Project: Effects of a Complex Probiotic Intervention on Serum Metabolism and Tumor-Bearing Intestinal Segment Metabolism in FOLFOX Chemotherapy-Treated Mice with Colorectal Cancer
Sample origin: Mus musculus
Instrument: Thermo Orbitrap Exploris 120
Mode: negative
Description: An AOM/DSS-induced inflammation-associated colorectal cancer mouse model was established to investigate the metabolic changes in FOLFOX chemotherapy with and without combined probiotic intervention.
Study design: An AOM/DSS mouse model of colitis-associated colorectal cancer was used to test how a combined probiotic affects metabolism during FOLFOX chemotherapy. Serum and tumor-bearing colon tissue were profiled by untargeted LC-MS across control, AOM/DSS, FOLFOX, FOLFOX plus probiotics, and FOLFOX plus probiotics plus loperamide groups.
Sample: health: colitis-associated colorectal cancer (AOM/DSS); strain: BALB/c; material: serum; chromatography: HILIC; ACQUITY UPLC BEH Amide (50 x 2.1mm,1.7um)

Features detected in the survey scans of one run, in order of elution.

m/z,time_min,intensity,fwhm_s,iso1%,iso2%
104.043,2.63,3.1e4,10,-,-
275.117,2.63,3.0e4,4,-,-
158.045,2.63,2.9e4,5,-,-
210.016,2.63,2.7e4,5,-,-
331.125,2.63,2.6e4,4,-,-
262.092,2.63,2.5e4,10,-,-
82.029,2.63,2.3e4,3,-,-
204.079,2.63,2.3e4,3,-,-
161.008,2.63,2.2e4,5,-,-
183.077,2.63,2.1e4,8,-,-
189.066,2.64,1.6e6,5,11,-
366.107,2.64,1.2e6,4,-,-
344.134,2.64,1.1e6,4,19,3
252.062,2.64,6.9e5,6,11,-
159.040,2.64,1.8e5,7,-,-
87.020,2.64,1.2e5,5,-,-
165.033,2.64,1.2e5,3,-,-
365.088,2.64,1.2e5,4,-,-
251.078,2.64,9.9e4,7,-,-
272.098,2.64,9.6e4,5,-,-
180.059,2.64,9.2e4,5,-,-
216.035,2.64,8.4e4,5,-,-
313.168,2.64,8.4e4,3,-,-
410.146,2.64,7.9e4,3,-,-
237.972,2.64,7.4e4,3,-,-
306.086,2.64,7.1e4,3,-,-
217.061,2.64,7.0e4,5,-,-
263.057,2.64,6.9e4,4,-,-
173.047,2.64,5.1e4,5,-,-
360.145,2.64,5.1e4,4,-,-
286.964,2.64,4.9e4,3,-,-
154.062,2.64,4.0e4,4,-,-
455.219,2.64,3.0e4,6,-,-
163.024,2.64,2.6e4,8,-,-
364.092,2.64,2.5e4,3,-,-
159.029,2.64,2.4e4,7,-,-
221.800,2.64,2.3e4,7,-,-
172.040,2.64,2.0e4,4,-,-
281.098,2.66,7.9e5,3,10,-
176.092,2.66,5.5e5,3,-,-
398.165,2.66,4.8e5,3,-,-
101.024,2.66,4.0e5,8,-,-
283.029,2.66,3.1e5,3,-,-
322.076,2.66,2.2e5,3,-,-
406.151,2.66,2.0e5,3,-,-
397.114,2.66,1.8e5,5,-,-
303.080,2.66,1.4e5,3,-,-
277.072,2.66,1.4e5,6,-,-
267.082,2.66,7.9e4,4,-,-
232.064,2.66,7.7e4,8,-,-
282.032,2.66,7.7e4,3,-,-
185.012,2.66,7.4e4,3,-,-
359.118,2.66,7.2e4,3,-,-
154.036,2.66,7.0e4,14,-,-
207.077,2.66,5.8e4,3,-,-
473.238,2.66,4.9e4,3,-,-
208.028,2.66,4.7e4,5,-,-
253.056,2.66,4.5e4,3,-,-
321.080,2.66,4.5e4,3,-,-
205.052,2.66,4.3e4,5,-,-
195.050,2.66,4.3e4,5,-,-
324.092,2.66,4.1e4,4,-,-
285.093,2.66,3.3e4,3,-,-
157.025,2.66,3.0e4,10,-,-
335.078,2.66,2.9e4,3,-,-
186.076,2.66,2.8e4,8,-,-
283.284,2.66,2.4e4,25,-,-
194.066,2.66,2.3e4,5,-,-
140.035,2.66,2.0e4,13,-,-
207.050,2.66,2.0e4,8,-,-
193.035,2.67,2.3e5,5,-,-
128.071,2.67,1.3e5,3,-,-
219.977,2.67,1.1e5,9,-,-
635.282,2.67,1.1e5,3,-,-
143.991,2.67,9.1e4,8,-,-
396.118,2.67,5.9e4,4,-,-
431.219,2.67,4.9e4,7,-,-
209.066,2.67,4.9e4,6,-,-
481.235,2.67,4.9e4,11,-,-
190.050,2.67,4.8e4,4,-,-
381.083,2.67,3.7e4,3,-,-
116.972,2.67,3.1e4,38,-,-
395.099,2.67,2.9e4,5,-,-
159.965,2.67,2.8e4,3,-,-
310.282,2.67,2.3e4,7,-,-
279.046,2.67,2.1e4,9,-,-
209.045,2.67,2.0e4,6,-,-
457.235,2.68,2.1e5,12,27,-
199.058,2.68,7.3e4,8,-,-
146.045,2.68,6.3e4,3,-,-
303.070,2.68,5.2e4,3,-,-
336.134,2.68,4.9e4,3,-,-
236.970,2.68,3.5e4,20,-,-
301.980,2.68,2.4e4,4,-,-
275.200,2.68,2.1e4,4,-,-
272.061,2.69,4.6e5,6,8,-
245.042,2.69,1.1e5,6,-,-
398.122,2.69,6.3e4,13,-,-
203.045,2.69,6.2e4,13,-,-
402.088,2.69,4.6e4,6,-,-
